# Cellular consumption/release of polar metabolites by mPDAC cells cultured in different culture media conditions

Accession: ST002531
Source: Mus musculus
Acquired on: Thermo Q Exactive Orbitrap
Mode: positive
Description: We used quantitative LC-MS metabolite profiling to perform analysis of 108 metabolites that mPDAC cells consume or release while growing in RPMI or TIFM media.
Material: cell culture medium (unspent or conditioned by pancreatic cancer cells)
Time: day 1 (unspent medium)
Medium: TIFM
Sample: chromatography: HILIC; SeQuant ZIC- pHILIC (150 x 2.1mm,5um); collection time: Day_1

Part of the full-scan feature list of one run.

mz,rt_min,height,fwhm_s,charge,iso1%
198.099,5.92,2.7e5,13,-,-
159.564,5.92,2.6e5,15,-,-
350.417,5.92,2.5e5,12,-,-
192.272,5.92,2.2e5,20,-,-
469.806,5.92,2.1e5,23,-,-
312.403,5.92,1.7e5,23,-,-
176.483,5.92,1.6e5,25,-,-
264.964,5.92,1.6e5,8,-,-
110.035,5.92,1.5e5,19,-,-
83.753,5.92,1.3e5,12,-,-
97.534,5.92,1.3e5,11,-,-
109.254,5.92,1.3e5,11,-,-
102.385,5.92,1.2e5,17,-,-
82.647,5.92,1.2e5,30,-,-
94.340,5.92,9.3e4,17,-,-
143.060,5.94,5.2e5,17,-,-
159.089,5.94,4.7e5,15,-,-
119.036,5.94,4.0e5,15,-,-
205.072,5.94,2.6e5,20,-,-
148.097,5.94,2.4e5,27,-,-
294.447,5.94,2.4e5,19,-,-
523.470,5.94,2.2e5,17,-,-
369.154,5.94,1.8e5,12,-,-
250.891,5.94,1.7e5,15,-,-
92.482,5.94,1.7e5,15,-,-
384.585,5.94,1.7e5,14,-,-
341.054,5.94,1.7e5,12,-,-
130.864,5.94,1.7e5,13,-,-
211.765,5.94,1.6e5,13,-,-
115.618,5.94,1.5e5,27,-,-
360.172,5.94,1.4e5,21,-,-
125.920,5.94,1.2e5,23,-,-
90.042,5.94,1.2e5,10,-,-
81.207,5.94,1.2e5,18,-,-
173.116,5.94,1.2e5,17,-,-
87.603,5.94,1.1e5,7,-,-
137.033,5.96,9.8e5,13,-,-
181.010,5.96,5.5e5,12,-,-
137.025,5.96,5.4e5,14,-,-
424.000,5.96,5.2e5,11,-,-
195.135,5.96,4.8e5,18,-,-
132.077,5.96,3.1e5,8,-,-
753.794,5.96,2.6e5,10,-,-
523.456,5.96,2.1e5,14,-,-
341.046,5.96,2.0e5,20,-,-
237.908,5.96,1.9e5,31,-,-
188.440,5.96,1.8e5,6,-,-
360.180,5.96,1.8e5,14,-,-
296.063,5.96,1.6e5,10,-,-
86.420,5.96,1.5e5,23,-,-
96.145,5.96,1.5e5,31,-,-
79.115,5.96,1.3e5,27,-,-
160.062,5.98,1.9e5,19,-,-
98.829,5.98,1.8e5,13,-,-
437.021,5.98,1.5e5,23,-,-
336.327,5.98,1.4e5,18,-,-
193.571,5.98,1.2e5,11,-,-
98.800,5.98,1.1e5,21,-,-
355.165,6.00,1.8e5,12,-,-
668.685,6.00,1.5e5,24,-,-
113.241,6.00,1.3e5,17,-,-
88.774,6.00,1.1e5,6,-,-
268.155,6.02,3.2e5,8,-,-
345.131,6.02,2.6e5,11,-,-
102.889,6.02,1.3e5,12,-,-
424.008,6.04,2.9e5,15,-,-
75.486,6.04,1.4e5,40,-,-
89.071,6.04,1.4e5,9,-,-
74.852,6.04,1.3e5,18,-,-
230.140,6.06,2.0e5,56,-,-
341.051,6.06,1.7e5,19,-,-
246.243,6.06,1.7e5,14,-,-
269.138,6.08,5.7e5,13,-,-
127.421,6.08,3.6e5,6,-,-
176.066,6.08,3.4e5,14,-,-
335.036,6.08,2.6e5,9,-,-
143.082,6.08,1.8e5,6,-,-
440.386,6.08,1.7e5,17,-,-
222.118,6.08,1.6e5,14,-,-
463.695,6.08,1.6e5,13,-,-
164.067,6.08,1.4e5,19,-,-
121.901,6.08,1.4e5,12,-,-
115.956,6.08,1.2e5,11,-,-
74.229,6.08,1.1e5,11,-,-
71.804,6.08,9.9e4,7,-,-
132.123,6.10,4.0e5,13,-,-
159.448,6.10,2.3e5,11,-,-
824.702,6.10,2.0e5,12,-,-
173.137,6.10,1.9e5,8,-,-
354.337,6.10,1.9e5,19,-,-
506.436,6.10,1.6e5,6,-,-
188.458,6.10,1.4e5,8,-,-
97.533,6.10,1.4e5,36,-,-
469.437,6.12,5.2e5,19,-,-
192.066,6.12,3.2e5,17,-,-
214.100,6.12,2.7e5,13,-,-
132.062,6.12,2.6e5,15,-,-
218.123,6.12,2.3e5,15,-,-
865.302,6.12,2.3e5,27,-,-
662.504,6.12,2.3e5,7,-,-
469.815,6.12,2.0e5,24,-,-
205.905,6.12,1.6e5,13,-,-
200.165,6.12,1.4e5,14,-,-
98.830,6.12,1.3e5,11,-,-
566.679,6.12,1.1e5,13,-,-
134.118,6.14,8.2e5,28,-,-
371.238,6.14,3.7e5,14,-,-
202.100,6.14,3.3e5,13,-,-
313.176,6.14,2.6e5,40,-,-
75.032,6.14,2.1e5,14,-,-
195.088,6.14,2.0e5,9,-,-
463.986,6.14,1.9e5,11,-,-
155.091,6.14,1.9e5,9,-,-
394.353,6.14,1.6e5,14,-,-
482.406,6.14,1.5e5,7,-,-
667.228,6.14,1.5e5,13,2,119
287.220,6.14,1.4e5,19,-,-
106.000,6.14,1.3e5,34,-,-
688.077,6.14,1.3e5,12,-,-
343.191,6.16,9.4e5,13,-,-
201.160,6.16,3.6e5,18,-,-
168.139,6.16,2.7e5,26,-,-
350.415,6.16,2.1e5,28,-,-
210.088,6.16,1.4e5,15,-,-
155.107,6.16,1.3e5,11,-,-
74.097,6.18,6.4e5,24,-,-
424.039,6.18,3.6e5,9,-,-
154.045,6.18,2.5e5,12,-,-
146.060,6.18,2.1e5,13,-,-
224.282,6.18,1.5e5,9,-,-
132.087,6.20,9.8e5,8,-,-
132.112,6.20,6.4e5,11,-,-
237.137,6.20,4.6e5,18,-,-
157.098,6.20,3.0e5,27,-,-
280.166,6.20,2.9e5,26,-,-
193.134,6.20,2.8e5,28,-,-
425.302,6.20,2.5e5,8,-,-
315.159,6.20,2.1e5,8,-,-
332.186,6.20,1.9e5,19,-,-
341.037,6.20,1.9e5,14,-,-
438.380,6.20,1.8e5,18,-,-
213.094,6.20,1.6e5,14,-,-
514.313,6.20,1.5e5,9,-,-
152.945,6.20,1.5e5,13,-,-
150.113,6.20,1.5e5,14,-,-
130.864,6.20,1.2e5,8,-,-
188.129,6.20,1.2e5,13,-,-
73.917,6.20,8.6e4,12,-,-
137.042,6.22,4.2e5,6,-,-
228.124,6.22,1.4e5,17,-,-
522.381,6.22,1.3e5,7,-,-
239.149,6.22,1.2e5,5,-,-
109.124,6.22,8.7e4,8,-,-
172.117,6.24,6.7e5,81,-,-
241.155,6.24,5.3e5,213,-,-
152.048,6.24,4.1e5,182,-,-
384.323,6.24,2.8e5,17,-,-
210.080,6.24,2.6e5,19,-,-
91.113,6.24,2.4e5,14,-,-
164.092,6.24,2.4e5,13,-,-
226.181,6.24,1.6e5,19,-,-
115.018,6.24,9.2e4,11,-,-
156.077,6.26,2.1e5,18,-,-
148.070,6.26,1.6e5,11,-,-
159.451,6.26,1.5e5,8,-,-
119.072,6.26,1.3e5,6,-,-
225.124,6.26,9.5e4,5,-,-
638.048,6.28,2.9e5,15,-,-
152.074,6.28,2.6e5,15,-,-
145.098,6.28,1.6e5,11,-,-
350.420,6.28,1.3e5,6,-,-
85.029,6.29,7.8e5,5,-,-
310.311,6.31,1.3e5,8,-,-
115.988,6.31,1.3e5,8,-,-
167.045,6.31,1.3e5,11,-,-
335.018,6.33,2.4e5,7,-,-
277.200,6.33,2.2e5,22,-,-
262.145,6.33,1.6e5,11,-,-
191.111,6.35,3.4e5,40,-,-
128.709,6.35,1.7e5,39,-,-
204.092,6.37,8.7e5,18,-,-
204.102,6.37,7.4e5,4,-,-
257.170,6.37,2.2e5,17,-,-
753.808,6.37,1.8e5,9,-,-
179.951,6.37,1.7e5,19,-,-
256.781,6.37,1.6e5,21,-,-
250.890,6.37,1.6e5,18,-,-
191.104,6.37,1.5e5,12,-,-
155.740,6.37,1.5e5,7,-,-
172.054,6.39,7.1e5,19,-,-
237.197,6.39,5.0e5,49,-,-
102.091,6.39,4.9e5,5,-,-
159.505,6.39,4.7e5,4,-,-
261.122,6.39,3.6e5,25,-,-
106.087,6.39,3.3e5,28,-,-
662.514,6.39,3.0e5,13,-,-
264.963,6.39,2.0e5,26,-,-
213.154,6.41,2.7e5,12,-,-
238.181,6.41,2.2e5,30,-,-
237.907,6.41,2.0e5,8,-,-
195.122,6.41,1.9e5,26,-,-
411.559,6.41,1.8e5,13,-,-
94.340,6.41,1.7e5,11,-,-
88.777,6.41,1.6e5,21,-,-
86.420,6.41,1.3e5,12,-,-
678.291,6.43,6.7e5,15,-,-
145.050,6.43,5.9e5,18,-,-
102.092,6.43,4.2e5,6,-,-
173.137,6.43,2.4e5,13,-,-
224.280,6.43,2.2e5,10,-,-
286.142,6.43,2.0e5,8,-,-
115.618,6.43,1.6e5,9,-,-
90.042,6.43,1.5e5,17,-,-
74.219,6.43,1.2e5,15,-,-
100.112,6.45,3.9e5,20,-,-
865.333,6.45,2.5e5,19,-,-
216.327,6.45,2.2e5,13,-,-
206.259,6.45,2.0e5,12,-,-
144.157,6.45,1.8e5,14,-,-
553.831,6.47,3.7e5,7,-,-
335.040,6.47,3.4e5,5,-,-
400.245,6.47,2.8e5,14,-,-
204.147,6.49,9.7e5,8,-,-
204.082,6.49,5.0e5,15,-,-
132.088,6.49,4.7e5,11,-,-
135.067,6.49,4.2e5,14,-,-
173.117,6.49,2.4e5,15,-,-
541.365,6.49,2.2e5,15,-,-
130.864,6.49,1.7e5,8,-,-
82.284,6.49,1.4e5,15,-,-
159.508,6.51,6.4e5,13,-,-
638.030,6.51,4.8e5,12,-,-
166.090,6.51,3.3e5,15,-,-
85.210,6.51,2.2e5,11,-,-
74.540,6.51,1.6e5,10,-,-
141.040,6.53,8.9e5,27,-,-
127.073,6.53,7.2e5,17,-,-
125.071,6.53,5.2e5,41,-,-
204.149,6.53,4.6e5,6,-,-
232.140,6.53,2.7e5,7,-,-
98.002,6.53,1.9e5,10,-,-
159.566,6.55,4.3e5,14,-,-
76.873,6.55,4.0e5,6,-,-
132.096,6.57,9.3e5,12,-,-
210.080,6.57,3.8e5,8,-,-
250.888,6.57,3.1e5,17,-,-
113.241,6.57,2.6e5,15,-,-
320.609,6.57,2.4e5,14,-,-
343.190,6.59,9.7e5,7,-,-
132.119,6.59,5.6e5,6,-,-
256.782,6.59,4.5e5,20,-,-
232.648,6.59,3.6e5,21,-,-
264.965,6.59,2.6e5,5,-,-
98.830,6.59,2.4e5,14,-,-
132.109,6.61,9.0e5,13,-,-
401.187,6.61,7.5e5,12,-,-
188.443,6.61,5.4e5,8,-,-
341.049,6.61,4.2e5,20,-,-
149.337,6.61,3.5e5,20,-,-
227.562,6.61,3.3e5,14,-,-
312.403,6.61,3.1e5,20,-,-
89.217,6.61,2.9e5,17,-,-
506.438,6.61,2.8e5,14,-,-
74.097,6.63,7.9e5,118,-,-
865.306,6.63,7.0e5,15,-,-
753.790,6.63,6.8e5,13,-,-
523.459,6.63,5.3e5,23,-,-
221.040,6.63,4.6e5,14,-,-
85.029,6.63,4.3e5,9,-,-
360.177,6.63,3.9e5,23,-,-
81.207,6.63,3.8e5,19,-,-
329.142,6.63,3.3e5,17,-,-
99.431,6.63,3.0e5,14,-,-
98.815,6.63,2.8e5,11,-,-
373.063,6.65,5.3e5,17,-,-
206.145,6.65,5.3e5,9,-,-
86.060,6.65,5.2e5,21,-,-
98.821,6.65,5.0e5,13,-,-
678.792,6.65,4.9e5,30,-,-
216.329,6.65,4.8e5,17,-,-
384.584,6.65,4.5e5,24,-,-
206.230,6.65,4.5e5,9,-,-
184.731,6.65,3.9e5,17,-,-
102.889,6.65,3.7e5,20,-,-
79.115,6.65,3.7e5,20,-,-
74.852,6.65,3.5e5,14,-,-
287.219,6.65,3.4e5,18,-,-
237.908,6.65,3.3e5,14,-,-
73.611,6.65,3.2e5,14,-,-
96.145,6.65,3.1e5,13,-,-
85.202,6.65,3.0e5,9,-,-
159.564,6.67,7.5e5,12,-,-
662.508,6.67,7.3e5,14,-,-
188.446,6.67,7.2e5,13,-,-
288.193,6.67,6.4e5,12,-,-
523.468,6.67,6.3e5,12,-,-
159.447,6.67,6.3e5,14,-,-
294.445,6.67,5.3e5,17,-,-
224.264,6.67,5.2e5,8,-,-
119.328,6.67,4.8e5,15,-,-
250.891,6.67,4.8e5,12,-,-
424.013,6.67,4.6e5,15,-,-
88.810,6.67,4.3e5,15,-,-
128.710,6.67,4.2e5,9,-,-
92.482,6.67,4.2e5,15,-,-
136.105,6.67,4.1e5,19,-,-
168.776,6.67,4.0e5,19,-,-
104.427,6.67,3.9e5,17,-,-
264.961,6.67,3.9e5,12,-,-
211.764,6.67,3.9e5,32,-,-
216.326,6.67,3.8e5,14,-,-
94.786,6.67,3.6e5,13,-,-
411.560,6.67,3.6e5,7,-,-
81.563,6.67,3.5e5,17,-,-
311.033,6.67,3.4e5,13,-,-
74.229,6.67,3.4e5,13,-,-
176.483,6.67,3.1e5,20,-,-
72.699,6.67,3.0e5,11,-,-
74.208,6.67,2.6e5,9,-,-
307.045,6.69,8.8e5,19,-,-
350.415,6.69,5.4e5,11,-,-
140.069,6.69,5.2e5,19,-,-
301.950,6.69,4.3e5,15,-,-
192.272,6.69,4.3e5,17,-,-
245.196,6.69,4.2e5,15,-,-
272.080,6.69,4.0e5,18,-,-
144.157,6.69,3.9e5,15,-,-
115.618,6.69,3.8e5,13,-,-
197.556,6.69,3.5e5,30,-,-
206.070,6.69,3.4e5,9,-,-
109.809,6.69,3.4e5,8,-,-
93.018,6.69,3.4e5,18,-,-
179.950,6.69,3.1e5,15,-,-
85.261,6.69,3.0e5,21,-,-
74.222,6.69,3.0e5,13,-,-
74.540,6.69,2.5e5,11,-,-
662.517,6.71,5.1e5,11,-,-
270.085,6.71,4.6e5,14,-,-
115.984,6.71,4.5e5,12,-,-
205.905,6.71,4.5e5,17,-,-
165.626,6.71,4.4e5,23,-,-
97.534,6.71,3.7e5,17,-,-
107.608,6.71,3.6e5,19,-,-
903.635,6.71,3.5e5,14,-,-
80.151,6.71,3.3e5,12,-,-
88.001,6.71,3.1e5,6,-,-
313.053,6.71,3.0e5,8,-,-
82.647,6.71,2.6e5,20,-,-
88.779,6.71,2.4e5,12,-,-
376.140,6.73,5.4e5,19,-,-
586.862,6.73,5.4e5,13,-,-
336.085,6.73,4.9e5,20,-,-
261.050,6.73,3.5e5,7,-,-
506.438,6.73,3.0e5,7,-,-
98.953,6.73,2.7e5,14,-,-
85.207,6.73,2.5e5,6,-,-
257.149,6.75,4.9e5,30,-,-
90.458,6.75,2.3e5,30,-,-
678.292,6.77,5.1e5,11,-,-
335.032,6.77,4.4e5,6,-,-
120.102,6.79,6.3e5,78,-,-
151.057,6.79,6.2e5,20,-,-
422.128,6.79,4.5e5,8,-,-
199.181,6.79,3.6e5,14,-,-
85.182,6.79,1.7e5,6,-,-
152.048,6.81,5.0e5,100,-,-
296.063,6.81,2.1e5,6,-,-
391.285,6.83,2.6e5,94,-,-
95.342,6.83,1.9e5,5,-,-
150.080,6.83,1.9e5,13,-,-
162.077,6.83,1.6e5,11,-,-
150.064,6.85,7.9e5,15,-,-
150.067,6.85,5.4e5,11,-,-
477.167,6.85,4.7e5,7,-,-
150.047,6.85,3.4e5,7,-,-
361.147,6.85,3.2e5,10,-,-
150.076,6.85,2.9e5,12,-,-
134.032,6.85,1.6e5,13,-,-
341.137,6.85,1.1e5,12,-,-
237.197,6.87,3.9e5,159,-,-
388.191,6.87,2.8e5,15,-,-
95.342,6.87,2.5e5,5,-,-
74.024,6.87,2.4e5,15,-,-
228.036,6.87,2.3e5,12,-,-
154.072,6.87,2.2e5,4,-,-
159.566,6.87,1.8e5,8,-,-
195.089,6.87,1.5e5,12,-,-
260.163,6.89,3.5e5,18,-,-
131.163,6.89,2.3e5,14,-,-
384.323,6.89,2.1e5,26,-,-
194.023,6.89,2.0e5,14,-,-
102.055,6.89,1.8e5,13,-,-
78.587,6.89,1.6e5,5,-,-
310.311,6.89,1.4e5,69,-,-
244.119,6.89,1.4e5,14,-,-
487.394,6.89,1.3e5,17,-,-
191.085,6.91,5.5e5,14,-,-
144.081,6.91,5.0e5,11,-,-
409.188,6.91,2.5e5,8,-,-
400.245,6.91,2.0e5,67,-,-
